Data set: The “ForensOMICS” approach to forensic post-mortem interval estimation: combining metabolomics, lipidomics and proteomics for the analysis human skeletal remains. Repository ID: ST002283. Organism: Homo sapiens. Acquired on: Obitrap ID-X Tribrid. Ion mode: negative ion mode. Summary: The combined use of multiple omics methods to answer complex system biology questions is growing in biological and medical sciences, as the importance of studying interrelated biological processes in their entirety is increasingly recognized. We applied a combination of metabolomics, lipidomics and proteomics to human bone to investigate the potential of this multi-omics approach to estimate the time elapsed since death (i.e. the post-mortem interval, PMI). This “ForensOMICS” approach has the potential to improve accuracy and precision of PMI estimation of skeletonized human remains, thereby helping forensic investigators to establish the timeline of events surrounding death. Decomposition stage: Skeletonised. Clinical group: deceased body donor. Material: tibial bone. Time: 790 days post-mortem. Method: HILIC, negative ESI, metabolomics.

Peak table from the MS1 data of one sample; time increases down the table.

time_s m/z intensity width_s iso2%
612 594.835 3.3e4 34 -
612 895.579 3.2e4 22 -
612 774.622 8.8e4 14 -
612 746.595 7.1e4 6 -
612 816.592 5.9e4 5 -
612 738.575 5.6e4 5 -
612 810.575 4.8e4 5 -
612 693.594 4.7e4 5 -
612 788.641 2.4e4 2 -
613 887.719 9.8e4 6 -
613 694.778 2.2e4 21 -
613 766.781 2.3e4 27 -
613 577.865 2.2e4 13 -
614 502.857 3.3e4 25 -
614 631.345 3.1e4 30 -
614 764.453 3.0e4 29 -
614 666.840 2.3e4 12 -
614 1103.875 3.4e4 33 -
614 904.604 2.8e4 8 -
614 980.762 2.5e4 13 -
614 848.670 2.2e4 2 -
615 531.371 3.7e4 23 -
615 786.679 3.6e4 5 -
615 580.863 2.4e4 24 -
616 700.795 3.1e4 17 -
616 1077.835 2.4e4 25 -
616 827.583 5.8e4 28 -
616 723.552 3.5e4 6 -
616 776.652 3.2e4 5 -
617 946.650 3.7e4 26 -
617 799.501 2.6e4 54 -
617 446.261 2.5e4 14 -
617 439.282 9.5e4 30 -
617 909.677 8.8e4 26 -
617 894.650 5.6e4 26 -
617 912.679 3.6e4 27 -
617 974.662 3.3e4 37 -
617 917.674 2.7e4 6 -
618 870.632 8.2e4 27 -
618 772.656 3.0e4 5 -
618 1091.844 2.9e4 11 -
618 852.602 2.8e4 26 -
618 709.535 2.5e4 21 -
618 923.710 2.3e4 6 -
618 846.633 2.3e4 5 -
618 482.870 2.2e4 5 -
619 782.685 3.8e4 5 -
619 903.599 3.4e4 15 -
619 936.696 3.4e4 12 -
619 720.569 2.9e4 23 -
619 896.652 2.7e4 9 -
619 692.778 2.5e4 12 -
619 947.651 2.3e4 4 -
619 428.843 2.3e4 16 -
619 394.261 1.2e5 27 -
619 978.760 4.0e4 20 -
619 782.570 2.8e4 12 -
619 556.876 2.7e4 22 -
620 1093.845 2.8e4 5 -
620 662.824 2.3e4 7 -
621 977.757 4.4e4 28 -
622 944.621 6.1e4 5 -
622 699.623 4.9e4 4 -
622 979.759 3.5e4 22 -
622 954.702 3.1e4 8 -
622 400.907 2.4e4 19 -
622 782.828 2.2e4 5 -
623 837.715 8.1e4 5 -
623 920.596 5.9e4 31 -
623 719.566 5.4e4 65 -
623 859.696 3.9e4 4 -
623 953.701 3.2e4 5 -
623 406.305 2.3e4 28 -
623 885.713 1.1e5 6 -
623 845.700 4.5e4 4 -
623 777.589 4.0e4 9 -
623 853.703 3.2e4 5 -
623 987.693 3.2e4 26 -
623 745.431 2.4e4 12 -
623 717.567 2.3e4 12 -
624 716.630 1.1e5 4 37
624 902.574 3.5e4 22 -
624 743.649 3.9e4 2 -
624 652.623 3.5e4 6 -
624 988.697 3.2e4 4 -
624 702.615 3.2e4 3 -
624 767.574 3.0e4 21 -
624 527.288 2.7e4 20 -
624 899.629 2.5e4 4 -
624 626.791 2.5e4 8 -
625 731.595 9.2e4 4 -
625 824.657 8.5e4 5 -
625 773.659 6.7e4 4 -
625 911.728 6.5e4 6 -
625 916.670 2.6e4 5 -
626 682.589 3.5e4 4 -
626 618.351 3.1e4 6 -
626 831.652 2.9e4 5 -
626 668.610 6.0e4 5 -
626 724.644 2.9e4 7 -
627 735.543 2.7e4 36 -
627 1078.838 2.4e4 29 -
627 860.698 1.1e5 5 -
627 649.629 1.1e5 5 -
627 700.851 6.8e4 5 -
627 690.479 6.5e4 5 -
627 746.599 5.3e4 4 -
627 846.644 5.3e4 6 -
627 742.564 2.5e4 4 -
628 707.610 1.1e5 6 -
628 820.579 8.6e4 6 -
628 812.617 5.6e4 5 -
628 778.594 4.5e4 6 -
628 848.809 3.8e4 10 -
628 1087.748 3.0e4 21 -
628 810.552 2.3e4 4 -
628 754.590 9.6e4 5 -
628 689.611 7.8e4 5 -
628 695.579 6.8e4 5 -
628 972.659 6.7e4 5 -
628 802.657 5.8e4 6 -
628 738.657 5.5e4 4 -
628 942.808 5.0e4 5 -
628 883.598 3.7e4 55 -
628 842.561 2.8e4 10 -
628 842.792 2.3e4 31 -
629 1002.650 2.9e4 7 -
629 814.560 2.8e4 5 -
629 477.341 2.8e4 12 -
629 776.539 2.8e4 4 -
629 758.462 2.5e4 14 -
630 868.591 3.4e4 23 -
630 822.575 2.9e4 5 -
630 869.757 3.3e4 14 -
631 599.327 2.3e4 17 -
632 756.462 9.0e4 66 -
632 1003.654 2.2e4 6 -
632 359.261 2.8e4 18 -
632 531.881 2.3e4 20 -
633 626.792 3.3e4 13 -
633 377.243 2.9e4 60 -
633 768.782 2.3e4 6 -
633 923.709 2.5e4 9 -
633 782.828 2.5e4 24 -
633 724.870 2.2e4 36 -
634 370.159 2.8e4 30 -
635 489.285 2.6e4 17 -
635 895.772 2.4e4 9 -
635 797.505 7.0e4 50 -
635 824.542 4.2e4 72 -
635 466.301 3.7e4 6 -
635 831.652 3.0e4 3 -
635 559.306 2.8e4 30 -
635 763.458 2.4e4 13 -
635 446.261 2.3e4 49 -
635 879.553 2.2e4 6 -
636 877.551 6.8e4 31 -
636 914.603 6.2e4 55 -
636 518.300 2.5e4 3 -
636 588.821 2.2e4 14 -
636 776.635 8.0e4 11 -
636 831.742 3.6e4 6 -
636 834.563 2.8e4 27 -
636 760.525 2.7e4 9 -
636 1034.674 2.5e4 5 -
637 702.624 3.1e4 12 -
638 964.631 2.6e4 31 -
638 810.625 7.1e4 6 -
638 608.319 2.6e4 24 -
638 732.567 2.5e4 3 -
639 764.637 9.8e4 4 -
639 823.540 7.3e4 72 -
639 757.665 4.6e4 6 -
639 884.600 2.7e4 27 -
639 710.821 2.7e4 19 -
639 683.504 2.9e4 24 -
640 377.299 3.1e4 7 -
640 915.604 2.8e4 4 -
640 735.661 2.8e4 7 -
640 1051.796 2.3e4 4 -
641 770.685 1.2e5 4 -
641 764.454 2.4e4 34 -
641 645.852 2.4e4 21 -
641 913.681 2.4e4 14 -
641 760.656 8.0e4 5 41
641 738.659 3.4e4 6 -
641 761.613 2.7e4 10 -
642 846.704 3.3e4 4 -
642 845.700 3.0e4 6 -
642 728.631 2.5e4 6 -
642 762.455 3.2e4 63 -
642 760.524 2.7e4 10 -
642 727.387 2.7e4 21 -
642 747.659 2.6e4 5 -
643 744.568 2.9e4 5 -
643 764.776 2.6e4 18 -
643 772.795 2.2e4 20 -
643 742.569 2.2e4 5 -
644 628.800 2.3e4 6 -
645 770.794 4.6e4 13 -
645 766.781 3.6e4 20 -
645 838.781 3.5e4 7 -
646 696.788 2.6e4 16 -
646 962.631 3.6e4 56 -
646 618.351 2.4e4 13 -
646 601.376 2.2e4 15 -
647 902.574 4.4e4 46 -
647 377.299 3.1e4 14 -
647 1051.797 2.3e4 10 -
648 717.565 3.5e4 12 -
648 1027.683 2.8e4 5 -
648 527.287 3.0e4 5 -
649 1033.682 2.6e4 17 -
650 782.571 3.5e4 41 -
650 915.604 2.3e4 8 -
650 921.598 3.7e4 44 -
650 1117.705 3.5e4 6 -
650 1107.676 2.8e4 7 -
650 1039.687 2.7e4 7 -
650 972.705 2.5e4 6 -
650 842.541 2.4e4 12 -
650 747.428 2.4e4 14 -
651 975.714 1.0e5 6 -
651 878.554 5.5e4 31 -
651 1178.030 5.0e4 6 43
651 1111.686 3.6e4 8 -
651 633.342 3.3e4 45 -
651 830.536 3.0e4 35 -
651 1179.675 2.8e4 7 -
651 908.754 2.4e4 6 -
652 887.728 8.0e4 5 -
652 903.715 7.8e4 6 41
652 1049.718 6.7e4 5 -
652 1043.701 5.4e4 8 -
652 955.715 2.5e4 5 -
652 1036.672 2.5e4 29 -
652 1044.701 6.8e4 9 -
653 908.640 2.7e4 28 -
653 904.568 2.2e4 8 -
653 710.664 5.6e4 5 -
653 971.698 4.5e4 8 -
653 700.636 3.4e4 5 -
653 935.577 2.5e4 20 -
653 918.673 2.3e4 12 -
654 1034.674 3.7e4 38 -
654 744.662 5.1e4 4 -
654 673.392 3.4e4 33 -
655 774.672 1.0e5 5 38
655 754.690 4.6e4 5 -
655 703.443 2.8e4 39 -
655 682.508 2.8e4 66 -
656 784.701 9.9e4 6 -
656 680.654 5.9e4 6 -
657 876.611 3.9e4 9 -
657 531.371 3.0e4 37 -
657 1146.022 2.9e4 5 -
657 721.410 2.5e4 56 -
657 917.778 5.3e4 7 -
657 666.840 2.2e4 16 -
658 871.772 1.1e5 7 21
658 790.651 5.8e4 5 -
658 813.511 2.4e4 40 -
658 844.631 7.8e4 76 -
658 947.650 3.6e4 6 -
658 1046.702 3.2e4 25 -
658 509.878 2.5e4 63 -
658 531.882 2.3e4 10 -
658 359.261 2.2e4 8 -
659 833.563 6.7e4 39 -
660 889.688 2.9e4 3 -
660 662.823 2.6e4 46 -
660 800.498 2.5e4 7 -
660 879.553 3.2e4 25 -
660 913.680 2.7e4 13 -
661 958.645 2.8e4 40 -
661 990.792 2.3e4 24 -
661 833.757 2.2e4 6 -
661 946.649 6.3e4 16 -
661 991.638 3.6e4 13 -
662 956.647 8.9e4 102 -
662 660.822 2.3e4 8 -
663 434.859 2.6e4 6 -
664 800.591 2.7e4 23 -
664 1027.686 2.6e4 11 -
665 947.650 2.5e4 3 -
665 859.772 2.5e4 3 -
665 588.821 2.4e4 23 -
665 867.589 4.4e4 80 -
665 899.629 2.8e4 42 -
665 727.387 2.6e4 15 -
665 527.288 2.4e4 19 -
666 488.322 2.8e4 43 -
666 784.694 2.4e4 3 -
667 618.845 2.8e4 34 -
667 645.852 2.7e4 33 -
667 760.765 2.3e4 12 -
667 896.581 3.8e4 10 -
668 724.680 8.8e4 5 -
668 714.651 5.3e4 6 35
669 758.676 4.3e4 5 -
669 793.608 3.7e4 23 -
669 502.857 3.4e4 42 -
670 791.605 1.2e5 99 -
670 768.706 6.1e4 6 -
670 855.558 5.4e4 81 -
670 644.380 2.7e4 26 -
670 982.677 2.6e4 12 -
670 1088.748 2.5e4 9 -
670 798.716 2.3e4 4 -
670 494.150 2.2e4 13 -
670 1022.636 2.9e4 13 -
671 789.476 2.2e4 9 -
671 946.611 3.6e4 10 -
671 1193.925 2.5e4 9 -
672 759.613 4.5e4 16 -
672 1069.731 3.3e4 11 -
672 736.680 2.8e4 7 -
672 720.408 4.3e4 74 -
673 933.573 3.6e4 34 -
673 762.765 3.1e4 8 -
673 971.639 2.4e4 14 -
674 992.636 3.6e4 14 -
674 839.613 3.2e4 29 -
674 607.324 2.5e4 88 -
674 799.505 3.0e4 10 -
674 600.851 2.5e4 23 -
674 727.387 2.4e4 13 -
675 818.676 3.8e4 6 -
675 1062.829 2.6e4 8 -
675 866.589 1.1e5 92 -
675 828.706 7.7e4 5 -
675 957.646 5.4e4 31 -
675 993.634 3.2e4 31 -
675 522.834 2.8e4 41 -
675 554.867 2.3e4 13 -
676 852.603 4.9e4 55 -
676 973.662 2.9e4 12 -
676 1002.651 2.7e4 6 -
676 841.538 2.3e4 17 -
678 941.776 3.1e4 4 -
678 1094.843 2.7e4 12 -
678 855.724 2.4e4 5 -
678 1110.858 2.2e4 3 -
679 919.597 6.7e4 74 -
679 919.793 5.5e4 6 -
679 1046.700 3.3e4 43 -
679 820.737 2.5e4 4 -
679 887.839 2.4e4 4 -
679 484.328 3.9e4 83 -
679 946.612 2.9e4 9 -
679 527.288 2.9e4 4 -
679 844.692 2.7e4 7 -
679 733.581 2.6e4 47 -
679 556.875 2.3e4 41 -
680 873.788 8.9e4 5 24
680 825.621 2.6e4 20 -
680 401.923 2.5e4 42 -
680 683.504 2.5e4 35 -
680 590.820 2.4e4 19 -
680 518.300 2.2e4 9 -
680 942.780 2.2e4 5 -
680 854.721 3.3e4 6 -
680 893.778 2.7e4 5 -
680 536.197 2.6e4 36 -
680 709.361 2.4e4 16 -
680 411.285 2.3e4 92 -
681 832.654 2.9e4 5 -
681 778.809 2.2e4 10 -
682 847.770 3.5e4 5 -
683 801.658 4.7e4 6 -
683 812.732 2.4e4 5 -
684 997.683 4.9e4 32 -
684 488.817 2.4e4 102 -
684 1027.686 2.8e4 13 -
684 972.655 2.8e4 19 -
684 897.580 2.4e4 7 -
684 618.350 2.4e4 16 -
684 688.766 2.4e4 9 -
684 842.791 2.3e4 31 -
685 792.607 7.0e4 99 -
685 857.557 3.4e4 40 -
685 608.319 2.8e4 23 -
685 566.901 2.4e4 74 -
685 494.150 2.2e4 5 -
686 632.806 3.7e4 99 -
686 844.798 3.3e4 26 -
686 846.634 2.6e4 50 -
686 651.869 2.2e4 6 -
686 842.720 2.2e4 5 -
687 823.616 1.0e5 79 -
687 875.611 8.8e4 75 -
687 740.667 2.8e4 3 -
687 722.406 2.6e4 28 -
687 899.628 2.4e4 20 -
687 1069.729 2.3e4 13 -
687 1050.799 3.4e4 28 -
687 750.696 3.1e4 6 -
687 489.285 2.6e4 8 -
687 800.593 2.4e4 40 -
688 713.840 2.5e4 9 -
